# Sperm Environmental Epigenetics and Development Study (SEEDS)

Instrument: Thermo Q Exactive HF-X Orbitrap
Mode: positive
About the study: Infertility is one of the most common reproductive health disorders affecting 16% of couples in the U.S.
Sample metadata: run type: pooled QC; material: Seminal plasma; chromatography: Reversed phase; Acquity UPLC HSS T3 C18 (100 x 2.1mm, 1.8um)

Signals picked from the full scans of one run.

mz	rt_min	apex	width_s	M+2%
119.0857	15.06	3.4e6	7	-
107.0856	15.06	3.2e6	7	-
121.1013	15.06	3.1e6	7	-
95.0856	15.06	2.7e6	6	-
94.0414	15.06	2.6e6	6	-
235.1693	15.06	2.3e6	6	-
109.1013	15.06	1.8e6	6	-
93.0700	15.06	1.7e6	6	-
81.0699	15.06	1.5e6	7	-
109.0649	15.06	1.3e6	6	-
163.1118	15.06	9.6e5	4	-
425.2145	15.09	1.2e7	4	-
307.2242	15.09	1.5e6	6	-
319.2243	15.11	4.4e6	10	-
355.2842	15.11	3.2e6	7	-
297.2424	15.11	1.4e6	12	-
233.1900	15.11	1.0e6	10	-
321.2399	15.13	2.3e6	12	-
311.2191	15.13	2.2e6	6	-
305.2467	15.16	3.4e6	6	-
283.2242	15.16	2.4e6	6	-
400.3785	15.18	1.3e6	6	-
228.2322	15.23	1.3e6	12	-
80.9479	15.26	2.7e6	37	-
134.1176	15.29	2.6e7	27	-
151.0054	15.29	2.1e7	32	-
122.9749	15.29	1.3e7	37	-
153.0056	15.29	6.5e6	224	-
283.2243	15.29	3.7e6	6	-
759.8640	15.29	1.8e6	63	-
82.9449	15.29	9.8e5	153	-
757.8672	15.29	8.9e5	106	-
129.0303	15.31	1.2e7	24	-
327.2504	15.34	1.9e6	5	-
285.2423	15.37	1.1e7	5	-
331.2242	15.37	2.7e6	6	-
758.8665	15.37	1.2e6	77	-
307.2242	15.39	1.4e6	8	-
760.8643	15.39	9.7e5	62	-
134.1176	15.42	2.7e7	14	-
151.0054	15.42	1.9e7	30	-
129.0303	15.42	1.4e7	6	-
199.0112	15.42	1.3e7	204	-
321.2399	15.42	9.1e6	11	-
375.2505	15.42	3.7e6	6	-
228.2322	15.42	2.9e6	6	-
293.2085	15.42	1.8e6	9	-
299.2580	15.42	8.2e5	8	-
323.2555	15.44	3.6e6	6	-
283.2631	15.44	1.2e6	11	-
419.2769	15.47	3.3e6	6	-
463.3031	15.50	3.5e6	6	-
184.0734	15.50	2.9e6	6	-
357.2166	15.50	1.3e6	8	-
313.2736	15.52	4.5e6	6	-
95.0856	15.52	3.4e6	6	-
507.3297	15.52	3.2e6	6	-
109.1013	15.52	1.9e6	6	-
297.2399	15.55	6.2e6	6	-
429.2614	15.55	2.9e6	8	-
551.3560	15.55	2.5e6	6	-
595.3822	15.55	1.9e6	6	-
172.9789	15.55	1.2e6	33	-
91.0543	15.57	4.0e6	6	-
107.0492	15.57	3.8e6	25	-
639.4084	15.57	1.3e6	8	-
168.9804	15.60	2.5e7	41	-
134.9587	15.60	5.4e6	225	-
553.4597	15.60	2.5e6	27	-
504.3088	15.60	1.8e6	5	-
425.1095	15.62	1.3e6	14	-
184.0734	15.68	3.4e6	6	-
368.4251	15.68	8.2e5	11	-
73.0648	15.70	1.7e7	57	-
313.2736	15.70	1.4e7	6	-
297.2399	15.70	7.0e6	5	-
311.2555	15.70	1.7e6	11	-
129.0303	15.73	1.5e7	17	-
167.9828	15.73	1.0e7	37	-
339.2893	15.73	6.9e6	8	-
341.2661	15.75	3.3e6	8	-
168.9803	15.78	2.4e7	9	-
429.3187	15.78	3.7e6	8	-
522.3559	15.86	1.6e7	5	-
502.2907	15.86	1.0e7	5	-
168.9804	15.91	2.6e7	11	-
73.0648	15.91	1.8e7	14	-
151.0054	15.91	1.7e7	18	-
75.0441	15.91	1.6e7	95	-
83.0604	15.91	1.4e7	77	-
199.0112	15.91	1.4e7	17	-
118.9791	15.91	1.3e7	20	-
170.9780	15.91	3.8e6	224	-
123.9828	15.91	3.8e6	225	-
211.0111	15.91	8.3e5	182	-
101.0962	15.94	1.8e7	43	-
129.0303	15.94	1.7e7	13	-
201.0066	15.94	5.5e6	184	-
158.9642	15.94	1.2e6	28	-
171.1380	15.94	9.7e5	8	-
